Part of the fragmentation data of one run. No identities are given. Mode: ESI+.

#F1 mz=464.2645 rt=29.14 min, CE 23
mz,intensity
53.0102,863
66.9563,999
77.8883,804
427.1312,920

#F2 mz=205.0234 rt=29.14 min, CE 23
mz,intensity
66.9059,111
88.9782,190
97.1202,98
205.0234,999

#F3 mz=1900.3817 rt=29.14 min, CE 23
mz,intensity
189.5941,971
206.2238,958
212.0627,925
236.7751,925
278.4925,930
307.1286,929
421.7346,999
542.5986,894
553.9982,903
1691.4515,990

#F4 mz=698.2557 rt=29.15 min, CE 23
mz,intensity
116.0973,337
122.0610,319
191.8962,370
192.1074,421
221.0847,683
239.0943,956
295.1036,702
305.7372,361
332.6694,363
369.1221,999
385.4072,354
404.1579,402
621.0457,369

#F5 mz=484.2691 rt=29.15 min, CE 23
mz,intensity
54.4619,951
55.7183,897
55.7757,979
59.7012,820
66.5769,999
317.5789,951
469.2840,955

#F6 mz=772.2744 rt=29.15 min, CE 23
mz,intensity
92.2359,771
96.4754,751
141.4796,786
206.7094,868
216.4573,999
221.0838,868
278.1988,809
295.1039,792
371.5129,868

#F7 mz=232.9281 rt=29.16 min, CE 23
mz,intensity
121.1546,972
142.1111,890
166.0695,999

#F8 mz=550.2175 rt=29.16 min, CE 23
mz,intensity
137.1767,843
141.0145,901
209.9393,932
232.2011,850
355.9338,901
450.1659,999
539.4854,918

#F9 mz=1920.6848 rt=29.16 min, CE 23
mz,intensity
159.8787,805
299.4115,837
434.8921,808
462.2071,858
466.1451,999
627.9618,909
836.5470,835
980.1272,919

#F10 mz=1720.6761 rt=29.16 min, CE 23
mz,intensity
156.7731,541
165.7289,510
176.9566,546
177.3737,653
202.0887,999
226.9141,580
288.6914,615
309.3896,542
689.2523,677
959.7896,553

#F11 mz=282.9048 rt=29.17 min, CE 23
mz,intensity
71.0241,978
74.9780,999
137.1246,959

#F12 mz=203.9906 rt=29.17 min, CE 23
mz,intensity
73.0880,122
88.9781,195
130.1439,122
151.8177,119
203.9906,999

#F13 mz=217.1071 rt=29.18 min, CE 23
mz,intensity
49.9059,228
58.0855,245
94.1116,207
175.8108,249
217.1064,999

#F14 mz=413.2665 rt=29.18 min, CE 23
mz,intensity
103.8655,181
168.0614,165
203.8284,166
242.9989,174
279.1382,172
302.3371,188
313.3049,176
413.2659,999

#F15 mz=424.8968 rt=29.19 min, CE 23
mz,intensity
369.9479,999

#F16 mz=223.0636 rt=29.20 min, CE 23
mz,intensity
75.9265,152
79.9767,132
85.0599,183
134.9832,135
157.1413,126
207.0317,149
223.0637,999

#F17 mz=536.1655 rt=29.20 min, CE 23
mz,intensity
81.0576,218
104.9747,253
123.0408,210
165.0249,279
212.1536,246
243.9825,220
281.0514,284
299.0614,999
415.0378,378
471.3309,264
503.1084,461

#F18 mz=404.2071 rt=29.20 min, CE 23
mz,intensity
63.0397,822
69.0999,793
116.8736,808
131.9907,985
168.1992,808
178.0802,915
306.2490,964
306.7958,999
399.4563,861

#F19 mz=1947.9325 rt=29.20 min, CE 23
mz,intensity
150.1740,653
163.4915,525
202.0887,999
229.2320,483
302.5463,533
1021.1664,573
1277.8080,540

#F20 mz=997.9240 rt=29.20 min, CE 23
mz,intensity
136.8975,626
202.0886,999
296.8853,571
369.8468,569
547.2578,558
556.5190,532
797.8615,538

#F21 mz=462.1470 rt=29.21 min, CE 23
mz,intensity
52.3776,753
55.1657,827
57.8375,939
70.8666,818
101.8467,768
198.5542,983
214.9696,737
234.6628,811
280.0613,786
336.4325,999

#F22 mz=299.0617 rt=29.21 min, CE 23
mz,intensity
117.0469,999
239.1262,892
299.0633,998

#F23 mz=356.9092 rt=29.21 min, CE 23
mz,intensity
136.8955,576
202.0658,999
230.2567,523

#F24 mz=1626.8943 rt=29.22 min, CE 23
mz,intensity
186.9589,849
323.9042,833
345.5523,839
686.5477,950
814.7810,912
815.0477,831
1219.8644,999

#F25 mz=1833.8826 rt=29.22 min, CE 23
mz,intensity
150.9270,935
190.9201,999
191.2452,801
198.4884,795
203.0706,818
255.5891,742
295.0610,851
360.3979,820
511.6486,884
766.1018,861
869.0366,903
1683.5553,916

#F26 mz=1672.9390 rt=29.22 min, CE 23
mz,intensity
163.5867,720
192.4787,721
300.1756,999
578.9031,785

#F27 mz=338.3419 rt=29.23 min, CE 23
mz,intensity
79.0583,204
103.8804,188
202.0658,333
220.8394,177
228.9362,164
230.7353,165
257.8892,175
258.1113,198
285.3473,184
304.1459,192
338.3426,999

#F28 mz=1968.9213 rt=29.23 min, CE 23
mz,intensity
167.3743,531
202.0888,999
205.1125,591
216.4984,590
227.7660,498
307.2315,509
316.7038,530
374.5677,564
454.4504,733
715.8482,626
796.1213,665
1050.1562,666
1085.4517,568
1881.1243,716

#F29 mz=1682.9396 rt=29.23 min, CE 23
mz,intensity
163.1029,747
241.0610,856
269.6275,793
281.1989,788
290.3713,881
335.3931,709
1351.5701,999
1397.1154,892

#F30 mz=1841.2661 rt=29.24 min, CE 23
mz,intensity
194.2554,940
205.6040,939
305.6214,855
522.1316,816
718.1651,870
864.2909,849
1180.5303,999
1731.1808,942

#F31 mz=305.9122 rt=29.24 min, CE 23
mz,intensity
60.1774,901
111.2975,885
130.7373,925
143.5473,897
224.1121,850
252.9044,999

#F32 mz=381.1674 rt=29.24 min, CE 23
mz,intensity
58.9654,63
62.4252,59
67.3460,58
73.2788,64
73.3832,56
74.7729,59
77.1444,68
78.4125,59
80.7869,61
89.6496,59
104.2475,60
131.6148,61
381.1673,999

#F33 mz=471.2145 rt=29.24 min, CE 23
mz,intensity
57.4524,257
83.7023,283
85.5417,267
88.4769,267
135.2567,330
168.5833,308
343.2496,261
458.5195,308
471.2156,999

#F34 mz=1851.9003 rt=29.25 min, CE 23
mz,intensity
167.0935,895
176.1160,810
215.1707,800
240.1404,903
298.4690,999
352.5128,962
441.6671,921
473.8674,942
581.0316,986
817.6066,929
863.4106,978
936.2404,954
960.9661,891
1436.6877,953

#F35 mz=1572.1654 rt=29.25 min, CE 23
mz,intensity
570.7711,831
571.5331,993
1229.8497,999

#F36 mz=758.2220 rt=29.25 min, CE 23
mz,intensity
80.9481,63
149.0450,86
167.0552,61
221.0851,116
225.0432,108
239.0943,214
245.2261,49
281.0499,253
295.1036,78
299.0615,999
341.0178,68
355.0699,369
359.0285,374
413.4262,40
415.0369,395
429.0895,591
454.8679,40
503.1070,499
666.8098,41
758.2245,77

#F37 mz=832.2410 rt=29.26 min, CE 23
mz,intensity
107.9668,81
131.0777,66
221.0848,209
224.8698,70
281.0518,100
285.2646,68
299.0620,253
300.7626,69
355.0697,999
359.0283,156
378.0812,68
415.0372,130
415.9845,82
429.0888,191
503.1077,98
505.9515,69
638.2778,74

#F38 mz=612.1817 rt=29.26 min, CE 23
mz,intensity
64.9774,428
67.9157,389
101.9306,349
112.9980,304
141.9820,405
285.0164,426
311.1280,353
341.1481,306
356.0698,999
357.0668,635
358.0692,609
387.3348,327
466.0320,345
503.7419,360

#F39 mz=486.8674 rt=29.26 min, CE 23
mz,intensity
58.4590,883
62.4034,802
64.1075,802
69.5285,758
74.8430,710
76.4653,810
161.7606,732
165.0983,783
177.6343,729
179.2820,856
228.5543,749
296.4507,999
400.6151,784

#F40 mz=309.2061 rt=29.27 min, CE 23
mz,intensity
56.6476,785
57.4767,886
61.4068,779
62.5389,872
65.1812,835
66.4812,840
78.1926,999
79.0845,772
87.3795,728
93.4799,886
95.2654,857
133.9524,921
146.0153,770

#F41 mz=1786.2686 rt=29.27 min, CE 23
mz,intensity
276.4827,811
395.1255,999
404.5916,802

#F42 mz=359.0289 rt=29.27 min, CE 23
mz,intensity
88.0709,999
104.9498,963
162.0114,819
304.1440,879

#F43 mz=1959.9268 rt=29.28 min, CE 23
mz,intensity
153.1519,813
183.1853,976
218.8292,752
272.9399,910
313.9047,805
323.2388,732
473.4807,999
730.1028,962
1052.5374,929
1225.4307,900

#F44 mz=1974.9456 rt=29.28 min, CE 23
mz,intensity
174.0464,592
185.9315,629
202.0886,999
233.2811,517
326.5614,497
329.1210,527
794.5820,560
1034.2098,864
1234.6163,647
1499.5197,558

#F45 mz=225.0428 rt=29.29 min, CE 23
mz,intensity
202.0655,474
225.0432,999

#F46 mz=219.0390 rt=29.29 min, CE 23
mz,intensity
57.8941,474
65.0406,482
79.0521,422
80.9476,447
92.9629,454
153.0031,651
206.0867,432
219.0381,999

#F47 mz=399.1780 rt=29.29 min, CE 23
mz,intensity
60.0788,23
108.0229,28
120.0012,25
120.8377,27
322.2523,24
367.8560,20
399.1776,999

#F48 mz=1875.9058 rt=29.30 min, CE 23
mz,intensity
173.0120,546
189.0593,553
202.0888,999
212.6125,575
242.6902,557
331.8468,561
475.9469,521
865.8441,568
1217.6853,575
1595.2358,684

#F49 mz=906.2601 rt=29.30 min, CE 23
mz,intensity
276.2200,754
314.2785,759
342.8905,645
355.0717,825
429.0889,999
458.2662,627
483.0312,630

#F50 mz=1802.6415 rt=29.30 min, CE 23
mz,intensity
165.0419,927
171.7181,849
188.6447,912
200.1081,914
783.7068,973
1523.3922,999

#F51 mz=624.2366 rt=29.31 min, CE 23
mz,intensity
202.0888,999
239.0955,844
241.1797,545
314.9148,549
550.9195,601

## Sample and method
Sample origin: Homo sapiens
Instrument: Thermo Orbitrap Exploris 240
Treatment: HCMV infection (TB40/E-GFP)
Time: 72 hours post infection
Strain: HFF-hTERT fibroblasts
Material: cultured fibroblast cells
Sample: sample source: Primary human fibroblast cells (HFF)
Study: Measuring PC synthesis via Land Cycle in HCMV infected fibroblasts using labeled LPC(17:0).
